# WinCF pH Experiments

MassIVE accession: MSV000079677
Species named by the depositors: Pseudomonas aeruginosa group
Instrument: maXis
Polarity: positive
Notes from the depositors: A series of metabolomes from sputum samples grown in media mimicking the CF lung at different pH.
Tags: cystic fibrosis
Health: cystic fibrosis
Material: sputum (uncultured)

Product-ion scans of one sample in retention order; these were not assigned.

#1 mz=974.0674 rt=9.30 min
118.0860 | 6; 184.0745 | 12; 209.1167 | 5; 243.0237 | 6; 271.1919 | 5; 426.2198 | 5; 480.5144 | 5; 482.5296 | 9; 487.8846 | 6; 491.3545 | 5
494.3336 | 7; 494.5636 | 100; 495.4745 | 5; 495.5054 | 7; 495.5673 | 47; 496.5701 | 16; 497.5705 | 5; 508.5701 | 6; 521.3969 | 5; 522.5913 | 10
631.6262 | 7; 652.6147 | 5; 708.5247 | 5; 744.5701 | 5; 782.5381 | 5; 789.6104 | 5; 843.5825 | 6; 857.5421 | 5

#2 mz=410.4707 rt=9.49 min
95.0888 | 17; 97.0973 | 13; 123.0776 | 12; 124.9969 | 12; 135.1188 | 14; 158.1870 | 12; 161.1063 | 8; 181.0950 | 14; 181.1271 | 12; 184.0732 | 14
186.2239 | 11; 202.1308 | 15; 242.2806 | 13; 244.2565 | 15; 245.2630 | 10; 264.2579 | 8; 265.2650 | 12; 268.2929 | 11; 272.2878 | 9; 273.2975 | 8
282.3088 | 15; 293.8875 | 10; 297.1234 | 14; 313.2520 | 14; 336.3184 | 7; 347.3248 | 7; 362.3615 | 7; 410.4694 | 100

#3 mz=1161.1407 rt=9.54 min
184.0727 | 22; 288.0891 | 10; 301.0834 | 7; 403.3086 | 11; 459.9715 | 10; 475.3862 | 8; 494.5628 | 100; 494.6750 | 11; 495.5684 | 54; 496.5772 | 10
514.4481 | 8; 514.6735 | 9; 536.5883 | 9; 589.5430 | 9; 626.4060 | 8; 629.5840 | 9; 692.5411 | 8; 705.5695 | 8; 706.5519 | 10; 713.5967 | 8
725.5628 | 10; 738.5490 | 8; 740.5396 | 9; 742.5640 | 8; 766.5693 | 10; 771.5497 | 8; 781.5758 | 8; 807.9803 | 8

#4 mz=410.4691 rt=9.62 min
107.0819 | 3; 136.0492 | 3; 140.1109 | 4; 152.0045 | 4; 156.0973 | 3; 158.1915 | 4; 177.1629 | 4; 185.1526 | 3; 186.2200 | 5; 187.2304 | 4
190.0983 | 3; 204.0201 | 4; 212.2297 | 3; 238.9013 | 4; 242.2824 | 4; 244.2616 | 3; 244.2833 | 3; 254.2881 | 7; 272.2914 | 12; 273.2974 | 3
286.2971 | 4; 328.2166 | 3; 339.2263 | 4; 363.2550 | 3; 368.3760 | 3; 391.3826 | 3; 394.4164 | 4; 410.4689 | 100

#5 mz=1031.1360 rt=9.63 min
168.1124 | 6; 171.0702 | 7; 184.0736 | 6; 362.1685 | 6; 363.3004 | 6; 364.2520 | 7; 432.1991 | 7; 438.5241 | 6; 475.4038 | 7; 482.5208 | 7
494.5648 | 100; 495.5679 | 48; 496.5604 | 11; 497.5641 | 7; 497.5723 | 8; 497.5905 | 10; 512.5700 | 6; 536.5773 | 6; 547.4406 | 7; 548.4177 | 7
549.3491 | 9; 576.0877 | 7; 689.5682 | 7; 720.5594 | 6; 746.5964 | 7; 758.5583 | 9; 809.5692 | 7; 888.3917 | 6

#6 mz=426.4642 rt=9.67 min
109.0969 | 14; 123.1173 | 11; 140.0452 | 13; 164.0642 | 11; 198.2358 | 11; 199.2272 | 13; 200.2222 | 12; 202.2157 | 15; 226.2509 | 13; 230.2376 | 15
247.1314 | 9; 254.2814 | 24; 256.2988 | 10; 258.2794 | 15; 269.2936 | 12; 282.3074 | 9; 283.3185 | 13; 309.2719 | 9; 313.3261 | 12; 320.2995 | 12
324.3249 | 10; 391.3554 | 9; 394.4247 | 13; 408.4478 | 11; 409.4521 | 10; 424.3999 | 11; 424.4872 | 12; 426.4675 | 100

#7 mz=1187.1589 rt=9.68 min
184.0715 | 7; 231.1917 | 7; 323.1732 | 7; 327.1627 | 6; 333.1945 | 7; 355.2455 | 6; 464.2495 | 6; 469.1277 | 8; 491.3640 | 8; 494.3516 | 8
494.4709 | 6; 494.5630 | 100; 494.6787 | 10; 495.5642 | 31; 496.5678 | 17; 517.2841 | 6; 518.4693 | 10; 520.5715 | 6; 522.5998 | 24; 523.5935 | 7
523.6328 | 7; 548.4554 | 7; 589.5438 | 7; 703.5673 | 6; 706.5491 | 7; 707.5295 | 7; 760.5806 | 6; 881.7575 | 6

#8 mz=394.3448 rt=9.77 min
109.1031 | 5; 134.0948 | 11; 135.0980 | 7; 138.1322 | 5; 144.1346 | 4; 150.0332 | 5; 184.0710 | 5; 196.9252 | 6; 213.1110 | 4; 214.2113 | 10
238.1186 | 4; 272.7195 | 5; 284.3096 | 4; 297.0344 | 4; 303.1775 | 4; 303.2675 | 4; 317.9273 | 3; 322.2589 | 4; 322.3446 | 4; 332.8244 | 3
335.1493 | 4; 338.3410 | 3; 343.2766 | 7; 349.1759 | 4; 376.7170 | 5; 377.1377 | 4; 392.4846 | 5; 394.3449 | 100

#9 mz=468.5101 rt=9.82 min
131.1603 | 12; 152.1174 | 14; 199.2222 | 14; 212.2358 | 13; 226.2516 | 45; 227.1805 | 13; 227.2577 | 17; 240.2667 | 17; 241.2163 | 19; 242.2436 | 12
254.2850 | 20; 258.2772 | 12; 268.2573 | 16; 269.2414 | 18; 269.3067 | 13; 272.3030 | 12; 286.3109 | 12; 286.3513 | 14; 294.3070 | 13; 296.3224 | 13
366.3762 | 13; 367.3623 | 12; 408.3990 | 12; 421.3955 | 13; 450.4946 | 32; 452.4955 | 13; 466.5336 | 29; 468.5145 | 100

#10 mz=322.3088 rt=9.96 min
97.0583 | 6; 110.0602 | 11; 111.1160 | 3; 126.1263 | 2; 134.0467 | 2; 152.1003 | 2; 156.0952 | 5; 156.1150 | 3; 193.1557 | 3; 203.1809 | 2
204.1425 | 2; 208.1724 | 3; 236.1935 | 3; 238.1098 | 3; 249.1105 | 2; 260.1128 | 3; 263.2318 | 3; 265.1477 | 4; 269.0753 | 3; 275.7582 | 3
280.7417 | 3; 289.1772 | 3; 295.1809 | 3; 320.1657 | 2; 320.3080 | 3; 322.3087 | 100

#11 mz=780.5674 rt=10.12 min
105.0687 | 6; 146.9774 | 9; 159.1145 | 5; 184.0719 | 100; 184.1015 | 8; 185.0743 | 12; 188.1387 | 6; 241.8046 | 5; 251.1822 | 5; 361.2721 | 18
385.2758 | 8; 387.2868 | 6; 389.3074 | 13; 390.3078 | 8; 392.2954 | 5; 482.5231 | 6; 494.5221 | 10; 494.5635 | 15; 495.5664 | 13; 510.5595 | 9
522.5665 | 10; 575.5211 | 6; 598.4788 | 5; 637.5598 | 8; 640.5496 | 7; 721.4811 | 10; 723.4825 | 8; 725.4731 | 6

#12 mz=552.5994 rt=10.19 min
51.9166 | 16; 226.2531 | 28; 228.2321 | 13; 231.1008 | 14; 252.2676 | 16; 253.0124 | 14; 254.2809 | 18; 255.1797 | 14; 255.2851 | 18; 256.2566 | 16
257.2666 | 16; 258.2678 | 25; 259.2859 | 15; 268.3016 | 41; 270.2709 | 27; 282.2853 | 18; 282.3143 | 46; 283.3155 | 24; 324.3712 | 17; 406.8174 | 14
422.4036 | 14; 464.5214 | 14; 473.4339 | 13; 492.5508 | 25; 494.5637 | 16; 506.5619 | 16; 511.5715 | 15; 550.6248 | 100

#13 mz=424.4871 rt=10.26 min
95.0907 | 7; 127.1488 | 5; 169.9832 | 4; 175.0769 | 5; 186.2163 | 9; 198.0823 | 4; 198.2220 | 8; 199.2226 | 4; 202.2180 | 8; 226.2494 | 11
230.2532 | 4; 230.9052 | 6; 242.1050 | 4; 242.2318 | 4; 254.2842 | 9; 256.2987 | 4; 258.2762 | 9; 282.3241 | 6; 284.3239 | 4; 291.1516 | 4
296.3282 | 4; 303.3169 | 5; 308.3783 | 5; 311.8578 | 5; 380.3922 | 4; 383.3599 | 5; 408.4612 | 4; 424.4877 | 100

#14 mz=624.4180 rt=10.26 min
132.1070 | 10; 135.0037 | 11; 225.2198 | 9; 254.2856 | 28; 255.2864 | 9; 263.2515 | 9; 264.2598 | 17; 282.3136 | 16; 285.3019 | 18; 296.3283 | 9
296.3539 | 9; 326.0786 | 9; 439.2012 | 29; 439.2834 | 10; 454.5072 | 9; 464.5094 | 12; 493.5600 | 11; 495.2637 | 59; 496.2696 | 14; 520.5801 | 13
522.5817 | 12; 551.3314 | 100; 552.3333 | 20; 553.3320 | 9; 607.3915 | 57; 608.3918 | 24; 620.7299 | 9; 622.0311 | 11

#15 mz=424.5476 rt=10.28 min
68.9564 | 27; 94.0814 | 31; 124.1120 | 47; 128.1257 | 34; 135.1392 | 28; 137.0748 | 31; 161.1574 | 26; 163.1724 | 33; 164.1362 | 38; 167.1655 | 31
198.2492 | 58; 200.2256 | 24; 200.8055 | 36; 202.2465 | 100; 226.2462 | 25; 226.2798 | 27; 229.2402 | 31; 230.2807 | 26; 254.2932 | 28; 254.3205 | 54
305.3678 | 27; 309.8060 | 26; 355.1992 | 28; 365.2463 | 32; 381.2607 | 28; 382.4572 | 25; 399.0350 | 28; 406.4112 | 27

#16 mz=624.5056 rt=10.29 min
104.1271 | 16; 125.0216 | 15; 132.1189 | 11; 145.0734 | 15; 166.1082 | 12; 173.1344 | 12; 177.1353 | 14; 187.1471 | 13; 228.2630 | 12; 231.0919 | 12
254.3163 | 29; 264.3130 | 12; 282.3535 | 16; 284.3540 | 13; 339.3266 | 13; 478.0465 | 15; 478.5857 | 12; 495.3358 | 83; 496.3450 | 35; 497.3414 | 17
520.6489 | 21; 538.6667 | 12; 551.4089 | 100; 552.4130 | 27; 553.4139 | 25; 607.4704 | 40; 608.4815 | 13; 622.1110 | 30

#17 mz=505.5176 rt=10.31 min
124.1114 | 38; 149.1548 | 29; 219.1348 | 29; 243.2438 | 29; 245.1760 | 33; 252.3053 | 29; 254.2795 | 62; 256.2974 | 100; 256.8313 | 35; 262.2436 | 32
279.1940 | 36; 282.3551 | 41; 284.3361 | 30; 308.2635 | 35; 308.3718 | 32; 311.3496 | 29; 314.2925 | 29; 323.3685 | 30; 324.3579 | 33; 364.4436 | 34
402.9105 | 31; 431.4130 | 29; 459.4576 | 29; 461.5342 | 32; 490.4416 | 35; 496.5357 | 34; 503.5461 | 36; 505.5243 | 44

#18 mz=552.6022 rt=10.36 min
83.8910 | 25; 111.1118 | 15; 137.1297 | 16; 165.0997 | 14; 169.0874 | 19; 170.1592 | 16; 183.2308 | 18; 185.1380 | 14; 201.1037 | 15; 226.2533 | 30
254.2819 | 57; 255.2858 | 17; 256.2594 | 30; 267.2297 | 15; 270.2795 | 33; 270.3138 | 25; 271.3167 | 16; 276.2172 | 16; 282.3134 | 100; 283.3187 | 17
352.3949 | 17; 419.2400 | 15; 438.4749 | 17; 492.5514 | 33; 495.5627 | 16; 535.4989 | 18; 536.5782 | 15; 550.6282 | 94

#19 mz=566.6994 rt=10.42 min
111.1083 | 16; 123.1367 | 16; 124.1035 | 28; 137.1556 | 14; 165.1875 | 14; 179.1300 | 14; 237.2569 | 16; 254.3148 | 29; 256.3000 | 16; 268.3347 | 18
280.3377 | 20; 281.3104 | 15; 282.3185 | 13; 282.3520 | 100; 283.3547 | 34; 284.3341 | 61; 285.3346 | 17; 286.3466 | 18; 293.2848 | 13; 300.3306 | 33
309.3254 | 13; 312.3720 | 15; 510.6242 | 62; 520.6676 | 22; 522.6362 | 31; 564.4521 | 14; 564.6860 | 38; 566.6970 | 41

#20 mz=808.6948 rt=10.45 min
50.9829 | 5; 105.1292 | 5; 133.1049 | 5; 147.0007 | 17; 153.1234 | 6; 184.0984 | 100; 185.0988 | 8; 206.2240 | 6; 208.0235 | 31; 225.1433 | 5
361.2742 | 7; 361.3197 | 15; 444.3330 | 5; 510.7220 | 6; 522.6313 | 12; 523.6755 | 9; 524.6663 | 6; 559.6125 | 5; 603.6068 | 5; 623.5750 | 7
623.6046 | 9; 624.5916 | 5; 625.6072 | 8; 626.6487 | 9; 627.6130 | 13; 747.5936 | 9; 749.6103 | 18; 808.6931 | 28

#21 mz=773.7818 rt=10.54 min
106.0782 | 6; 124.1466 | 4; 129.0968 | 4; 155.1133 | 3; 164.0421 | 7; 164.0654 | 4; 168.0618 | 4; 184.1104 | 100; 184.1554 | 4; 185.1131 | 11
187.0669 | 4; 195.0448 | 3; 341.3696 | 4; 342.3694 | 5; 343.3817 | 3; 385.3518 | 10; 392.4330 | 3; 491.3478 | 3; 603.6730 | 3; 630.6798 | 4
634.6451 | 3; 635.6663 | 3; 647.0097 | 3; 703.7286 | 4; 769.7640 | 5; 771.6713 | 6; 771.7603 | 6; 773.7793 | 6

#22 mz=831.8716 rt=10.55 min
97.0863 | 13; 112.9149 | 10; 125.0275 | 13; 184.1106 | 100; 208.0408 | 7; 287.2899 | 8; 361.3579 | 19; 362.3528 | 7; 382.9683 | 12; 392.4763 | 7
465.3067 | 6; 483.4566 | 8; 495.6846 | 7; 547.4764 | 7; 573.6061 | 8; 587.6414 | 8; 603.6569 | 8; 626.6872 | 7; 648.5377 | 8; 690.7786 | 6
691.7925 | 11; 771.6515 | 8; 771.6957 | 10; 785.7141 | 6; 827.9484 | 7; 829.8715 | 7; 830.0204 | 8; 830.0605 | 7

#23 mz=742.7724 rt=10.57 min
110.1368 | 8; 164.0514 | 10; 184.1227 | 100; 185.0975 | 6; 185.1273 | 13; 186.2190 | 5; 279.3060 | 7; 282.3543 | 10; 300.3737 | 10; 308.3850 | 7
319.8339 | 7; 337.3684 | 5; 363.3869 | 4; 378.3772 | 6; 444.3822 | 7; 482.5073 | 6; 537.6833 | 6; 546.6614 | 4; 547.6961 | 6; 559.6479 | 5
576.6785 | 6; 603.7172 | 5; 605.7140 | 9; 606.7166 | 4; 610.1050 | 5; 683.6984 | 12; 726.7995 | 5; 742.7667 | 4

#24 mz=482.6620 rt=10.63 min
93.0998 | 4; 129.0471 | 7; 140.9967 | 4; 150.9753 | 6; 198.1820 | 6; 202.2552 | 8; 281.1232 | 6; 282.7021 | 4; 299.2013 | 5; 380.3969 | 7
381.1999 | 6; 395.9064 | 6; 414.4452 | 6; 437.6816 | 7; 465.6613 | 7; 466.6570 | 5; 480.5663 | 7; 480.6795 | 4; 482.6617 | 100

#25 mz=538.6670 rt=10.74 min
107.1054 | 4; 123.1348 | 5; 175.0366 | 4; 226.2757 | 4; 239.2797 | 4; 254.3143 | 5; 256.3010 | 10; 257.0135 | 5; 264.3064 | 10; 269.2818 | 6
271.3255 | 4; 282.3151 | 6; 282.3524 | 11; 286.3480 | 11; 297.3153 | 7; 298.3217 | 4; 327.3637 | 4; 494.5955 | 5; 495.6039 | 9; 496.7406 | 4
520.6528 | 12; 521.6546 | 8; 535.4087 | 5; 535.6461 | 4; 536.6661 | 31; 536.6784 | 24; 536.7416 | 9; 538.6671 | 100

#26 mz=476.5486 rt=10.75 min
111.0960 | 10; 124.1073 | 10; 127.0970 | 8; 137.0792 | 10; 137.1513 | 8; 184.2267 | 10; 193.1304 | 12; 198.2443 | 10; 200.2562 | 13; 217.1301 | 9
228.2716 | 8; 250.2450 | 9; 251.3185 | 13; 254.3181 | 8; 256.3033 | 9; 282.3423 | 12; 284.3368 | 11; 324.4031 | 13; 363.3068 | 10; 373.6823 | 8
374.2359 | 13; 403.2626 | 11; 430.4483 | 8; 459.6836 | 9; 473.4566 | 9; 474.3691 | 11; 474.5649 | 21; 476.5496 | 100

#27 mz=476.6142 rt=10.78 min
107.1183 | 95; 113.1027 | 59; 125.1055 | 62; 131.0993 | 80; 141.1076 | 84; 158.0650 | 61; 165.2099 | 92; 174.0855 | 71; 177.2103 | 58; 188.2051 | 80
251.2716 | 66; 284.9835 | 100; 293.2073 | 78; 322.3890 | 64; 333.4044 | 54; 363.3007 | 67; 383.4084 | 63; 416.4801 | 72; 448.9294 | 53; 461.4330 | 49
473.4680 | 68

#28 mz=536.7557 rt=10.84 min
109.1301 | 15; 110.1380 | 6; 115.0794 | 6; 121.1319 | 10; 124.1398 | 6; 136.1778 | 6; 137.1733 | 8; 151.1952 | 9; 164.1737 | 6; 215.1956 | 7
222.9963 | 7; 239.3002 | 11; 242.0173 | 6; 251.8576 | 6; 252.2940 | 7; 253.0896 | 6; 282.3547 | 100; 494.6664 | 20; 495.6707 | 13; 518.6671 | 6
520.7302 | 10; 534.7144 | 10; 536.7579 | 63

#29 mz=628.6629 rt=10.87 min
110.1016 | 13; 133.1191 | 28; 136.1293 | 12; 136.1571 | 10; 137.1494 | 12; 139.0792 | 14; 153.1450 | 14; 157.1266 | 11; 205.1655 | 15; 209.2014 | 16
222.2047 | 13; 309.2538 | 12; 311.2813 | 10; 418.1165 | 13; 464.6636 | 12; 494.6695 | 10; 495.6653 | 17; 521.7280 | 11; 534.0671 | 10; 560.6600 | 100
560.7148 | 14; 561.6638 | 25; 562.6574 | 16; 571.7014 | 10; 608.8154 | 12; 625.6923 | 11; 625.8333 | 16; 626.8300 | 15

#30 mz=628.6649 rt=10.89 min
97.1288 | 8; 109.1403 | 7; 114.1350 | 8; 177.2160 | 10; 180.1578 | 10; 235.2316 | 8; 263.3062 | 10; 269.0568 | 9; 269.3210 | 7; 277.2942 | 11
297.2730 | 9; 338.3933 | 10; 339.3741 | 8; 357.3804 | 8; 430.3156 | 8; 481.3531 | 9; 492.4427 | 8; 495.6686 | 9; 497.5115 | 8; 521.7273 | 15
560.1917 | 8; 560.6606 | 100; 560.7800 | 10; 561.6592 | 36; 562.6632 | 15; 607.1996 | 8; 608.8441 | 11; 626.5648 | 13

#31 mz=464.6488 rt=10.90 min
125.1280 | 92; 135.1549 | 79; 151.1910 | 92; 153.1135 | 89; 154.2003 | 52; 165.1668 | 63; 198.2360 | 73; 206.2251 | 68; 257.2190 | 76; 266.3116 | 52
269.3341 | 98; 338.2543 | 66; 389.4473 | 58; 403.2001 | 60; 424.1763 | 65; 425.6557 | 100; 460.6658 | 71; 462.4810 | 92

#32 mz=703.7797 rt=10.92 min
110.8950 | 4; 125.0336 | 4; 125.1670 | 4; 153.1715 | 3; 162.1495 | 3; 165.1505 | 4; 166.1430 | 5; 183.7880 | 4; 184.1262 | 100; 184.1601 | 4
185.1279 | 10; 209.2218 | 4; 225.2852 | 3; 281.3253 | 6; 282.3335 | 4; 339.3877 | 17; 340.3898 | 8; 364.3667 | 5; 364.4350 | 4; 440.5120 | 4
495.4076 | 4; 607.5617 | 5; 663.6547 | 4; 685.6339 | 9; 686.6573 | 7; 700.7530 | 4; 701.6205 | 7; 701.7217 | 4

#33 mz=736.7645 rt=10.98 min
117.1259 | 12; 164.0556 | 14; 184.1278 | 100; 185.1293 | 11; 199.1200 | 14; 205.2057 | 14; 255.3211 | 10; 256.3036 | 16; 269.3312 | 20; 283.3312 | 13
303.3185 | 15; 361.3791 | 13; 408.3425 | 9; 426.4319 | 9; 498.4934 | 12; 551.5021 | 22; 552.5596 | 11; 597.6774 | 10; 607.5677 | 34; 608.5729 | 12
609.5687 | 18; 663.6483 | 33; 664.6608 | 16; 666.6572 | 8; 676.8492 | 11; 732.7689 | 9; 734.7805 | 9; 736.7567 | 9

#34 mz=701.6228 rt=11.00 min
57.0783 | 7; 93.0333 | 8; 104.1361 | 8; 121.1426 | 7; 133.1295 | 6; 135.1535 | 6; 145.0013 | 8; 184.1286 | 100; 185.1305 | 8; 228.8504 | 5
314.3734 | 7; 338.1928 | 5; 339.3916 | 42; 340.4084 | 6; 355.1711 | 7; 438.4344 | 6; 523.6436 | 7; 561.6711 | 5; 607.5814 | 5; 639.6807 | 6
646.7244 | 6; 646.8002 | 5; 685.6438 | 31; 686.6431 | 11; 697.7664 | 7; 698.7620 | 6; 699.7922 | 5; 701.6241 | 62

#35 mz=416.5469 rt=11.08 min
106.0960 | 100; 109.1337 | 64; 122.1239 | 58; 125.1344 | 75; 132.1433 | 60; 203.2359 | 44; 205.2588 | 66; 217.2229 | 60; 261.0859 | 58; 261.2658 | 32
272.0958 | 56; 279.3117 | 64; 287.2350 | 45; 310.2462 | 54; 316.3692 | 76; 327.2750 | 37; 357.2696 | 46; 358.2058 | 27; 360.2896 | 55; 369.3764 | 31
371.3468 | 100; 373.4261 | 27; 398.1009 | 67; 410.4925 | 48; 414.3401 | 36

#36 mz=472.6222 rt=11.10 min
111.1144 | 79; 165.1318 | 81; 177.1639 | 81; 179.1301 | 67; 179.1727 | 90; 207.0777 | 88; 215.1888 | 66; 233.1760 | 97; 265.2498 | 67; 271.1491 | 61
281.0723 | 58; 295.3136 | 60; 342.3413 | 78; 344.2494 | 67; 378.4523 | 78; 414.7565 | 94; 425.3460 | 93; 427.4644 | 66; 429.4478 | 67; 437.2946 | 64
442.0468 | 73; 467.8385 | 100; 469.4697 | 73; 469.5171 | 66; 470.0557 | 61; 470.4609 | 60; 470.5688 | 63; 470.6688 | 61

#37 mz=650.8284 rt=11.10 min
125.1153 | 35; 151.1159 | 36; 156.1822 | 59; 171.1483 | 34; 178.2160 | 34; 221.2088 | 31; 247.3090 | 56; 375.4455 | 32; 377.3315 | 44; 422.4521 | 37
469.5085 | 34; 483.6809 | 32; 492.6968 | 36; 520.7411 | 34; 522.7060 | 42; 522.7444 | 45; 539.7463 | 37; 579.5568 | 35; 612.7851 | 41; 614.7940 | 59
614.8538 | 41; 632.8172 | 100; 632.8543 | 75; 633.8244 | 63; 634.8209 | 82; 648.7302 | 67; 648.8038 | 35; 648.9247 | 32

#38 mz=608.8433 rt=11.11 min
97.1254 | 54; 154.0282 | 42; 169.0766 | 50; 175.0797 | 62; 183.2243 | 41; 255.3138 | 42; 266.3226 | 50; 272.2338 | 49; 291.3129 | 42; 355.1622 | 62
359.4145 | 46; 452.5455 | 46; 453.2817 | 40; 456.7336 | 42; 482.6624 | 46; 482.6716 | 52; 493.7075 | 66; 496.6862 | 42; 506.6636 | 42; 520.7322 | 80
521.7337 | 67; 522.7308 | 50; 538.7422 | 41; 588.7583 | 46; 590.7899 | 98; 606.7153 | 52; 606.8501 | 54; 608.8410 | 100

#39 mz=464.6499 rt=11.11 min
98.1250 | 11; 116.1535 | 10; 124.1210 | 24; 127.1492 | 12; 149.1744 | 10; 153.1117 | 11; 209.2490 | 10; 221.0906 | 9; 249.9893 | 9; 252.2765 | 8
294.3305 | 9; 295.6758 | 10; 297.2641 | 11; 323.2879 | 8; 327.2822 | 10; 338.2778 | 9; 351.2711 | 11; 373.1954 | 12; 373.8101 | 8; 374.6832 | 8
406.8629 | 9; 417.4212 | 9; 435.3470 | 9; 444.4702 | 9; 458.2985 | 9; 461.5302 | 8; 464.6510 | 100

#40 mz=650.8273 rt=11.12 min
75.0235 | 32; 113.0901 | 27; 125.0545 | 22; 133.1193 | 24; 154.0914 | 22; 158.1752 | 24; 172.1240 | 23; 193.9320 | 22; 225.2500 | 27; 227.2665 | 31
250.1230 | 26; 282.1582 | 22; 288.0865 | 22; 294.2946 | 23; 295.3459 | 35; 369.2822 | 24; 384.4528 | 25; 386.3300 | 22; 390.4518 | 30; 482.6575 | 25
520.7237 | 22; 602.6416 | 22; 605.6712 | 25; 632.8069 | 100; 632.9031 | 26; 633.8141 | 32; 635.8280 | 22; 648.9230 | 30

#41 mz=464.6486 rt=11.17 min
98.9852 | 74; 123.0795 | 100; 123.1148 | 67; 137.1335 | 99; 147.1580 | 85; 151.1885 | 70; 166.1432 | 73; 184.1179 | 68; 191.1819 | 60; 214.2702 | 56
236.3000 | 73; 261.8469 | 60; 264.3104 | 60; 282.1720 | 68; 297.1874 | 89; 315.2302 | 58; 319.3521 | 58; 348.4249 | 79; 354.1818 | 62; 354.3240 | 58
375.3244 | 56; 405.4907 | 58; 420.4096 | 68

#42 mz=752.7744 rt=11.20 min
107.1174 | 16; 108.1231 | 18; 124.1539 | 16; 147.0229 | 16; 164.0573 | 28; 184.1264 | 37; 185.1339 | 17; 227.2513 | 19; 269.3033 | 18; 305.3748 | 24
339.3777 | 17; 361.3742 | 100; 362.3788 | 47; 363.3930 | 48; 364.3651 | 16; 387.3894 | 24; 389.4138 | 23; 390.4123 | 31; 391.3807 | 25; 392.4057 | 20
397.0410 | 16; 482.6630 | 30; 483.6691 | 20; 613.7240 | 17; 614.7240 | 16; 709.7135 | 23; 750.7931 | 17; 752.7698 | 47

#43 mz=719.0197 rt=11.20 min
94.0947 | 4; 97.0957 | 4; 125.0328 | 4; 184.0967 | 4; 184.1251 | 100; 185.1321 | 3; 186.1294 | 4; 224.1987 | 4; 234.1722 | 5; 336.3636 | 4
337.3744 | 4; 338.1124 | 4; 339.3784 | 4; 361.4403 | 4; 482.6714 | 5; 483.6773 | 4; 510.7067 | 3; 572.6315 | 3; 575.6183 | 3; 575.6688 | 4
577.6751 | 4; 577.7008 | 4; 578.6750 | 4; 607.5629 | 4; 716.7453 | 3; 716.8567 | 3; 716.9941 | 7; 719.0185 | 30

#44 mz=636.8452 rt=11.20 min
111.1497 | 28; 133.1404 | 21; 140.1181 | 22; 146.1038 | 21; 163.0406 | 21; 197.1379 | 23; 197.2468 | 23; 236.8417 | 24; 261.2590 | 22; 268.2036 | 22
292.2766 | 21; 303.3197 | 25; 325.2488 | 25; 336.3527 | 27; 340.2030 | 23; 349.4059 | 21; 351.3186 | 24; 416.1088 | 22; 425.3367 | 21; 483.6677 | 24
511.9879 | 30; 590.7990 | 21; 616.8123 | 41; 618.8317 | 71; 619.8234 | 35; 619.8758 | 27; 634.9027 | 100; 634.9742 | 29

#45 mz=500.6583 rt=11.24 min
117.1124 | 10; 121.0541 | 12; 136.1201 | 14; 165.1358 | 10; 197.7935 | 12; 227.2623 | 10; 241.0755 | 11; 241.2576 | 11; 254.7310 | 10; 271.0327 | 10
282.3484 | 11; 301.2238 | 13; 303.2249 | 15; 314.9189 | 11; 332.6788 | 11; 333.4117 | 12; 339.3879 | 17; 343.1745 | 14; 375.3620 | 13; 401.4645 | 11
438.9894 | 11; 443.1312 | 19; 465.6749 | 10; 471.4456 | 11; 497.6865 | 56; 498.6953 | 51; 498.7660 | 13; 500.6568 | 100

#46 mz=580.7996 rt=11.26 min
101.0985 | 24; 121.1371 | 29; 206.8844 | 23; 253.2479 | 30; 293.3227 | 27; 300.3752 | 29; 309.3716 | 25; 327.3011 | 24; 387.3184 | 23; 401.2967 | 27
406.4546 | 22; 423.7245 | 28; 483.6716 | 24; 492.5291 | 22; 492.6838 | 100; 493.6908 | 87; 494.6977 | 31; 520.7244 | 31; 524.7181 | 40; 567.7293 | 27
570.1809 | 25; 577.6377 | 82; 577.7634 | 25; 577.9259 | 36; 578.6522 | 32; 578.6694 | 38; 578.8187 | 44; 580.7961 | 55

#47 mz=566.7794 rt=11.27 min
113.0899 | 37; 119.1137 | 44; 124.1222 | 41; 126.0477 | 32; 149.0648 | 66; 167.7903 | 31; 169.8619 | 30; 172.2175 | 31; 178.0553 | 35; 179.0781 | 37
184.1442 | 31; 187.1536 | 31; 209.1610 | 30; 280.3405 | 50; 300.3696 | 48; 309.2955 | 33; 310.3873 | 30; 479.6781 | 48; 510.7032 | 92; 511.7051 | 56
511.9266 | 30; 514.4351 | 33; 520.7227 | 60; 548.7239 | 52; 563.5449 | 33; 563.6754 | 100; 564.6766 | 58; 564.7874 | 77

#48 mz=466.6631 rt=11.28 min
98.1283 | 4; 137.1796 | 5; 141.1641 | 4; 154.1405 | 5; 164.8036 | 4; 173.1292 | 4; 181.2261 | 5; 199.1629 | 4; 214.2724 | 4; 229.9161 | 3
240.2456 | 6; 242.2836 | 4; 243.1384 | 3; 288.8760 | 4; 321.2939 | 4; 340.4138 | 3; 388.9635 | 4; 399.1689 | 5; 408.3647 | 4; 415.4701 | 4
432.5273 | 4; 443.2101 | 4; 457.2059 | 3; 464.4996 | 4; 466.6633 | 100

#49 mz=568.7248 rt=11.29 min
74.0690 | 29; 81.9304 | 29; 124.1245 | 31; 125.0342 | 27; 203.9383 | 28; 213.1853 | 33; 235.2826 | 33; 244.2899 | 27; 281.3034 | 33; 300.3732 | 100
301.2234 | 27; 301.3765 | 31; 310.3697 | 28; 328.4050 | 27; 381.3787 | 29; 412.4930 | 34; 468.6865 | 28; 492.6804 | 37; 510.6997 | 66; 511.7076 | 39
520.7209 | 76; 521.7308 | 47; 521.8976 | 32; 524.5442 | 27; 525.5601 | 33; 565.8026 | 48; 566.7045 | 31; 566.7761 | 44

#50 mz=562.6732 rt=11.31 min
123.9364 | 9; 124.1179 | 10; 133.1215 | 9; 149.0665 | 9; 154.1653 | 10; 163.1516 | 9; 220.0791 | 9; 262.2613 | 8; 264.3323 | 8; 277.2339 | 12
279.2999 | 9; 281.3503 | 9; 282.3542 | 8; 297.3168 | 13; 299.2464 | 11; 473.4549 | 8; 497.3904 | 9; 502.3241 | 10; 504.1258 | 8; 507.6583 | 9
521.6755 | 8; 522.7249 | 12; 559.2213 | 9; 559.7449 | 14; 560.5814 | 8; 560.7483 | 8; 562.6749 | 100

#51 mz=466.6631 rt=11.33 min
107.0770 | 2; 145.0285 | 1; 165.2148 | 2; 186.2165 | 1; 206.0502 | 1; 225.9542 | 1; 245.0268 | 1; 282.8292 | 1; 287.2530 | 2; 301.2234 | 1
310.1737 | 1; 321.3364 | 1; 323.9540 | 2; 371.4162 | 1; 374.8609 | 1; 379.2424 | 1; 393.9667 | 1; 432.8126 | 1; 445.9851 | 1; 455.2270 | 1
464.7061 | 1; 466.6638 | 100
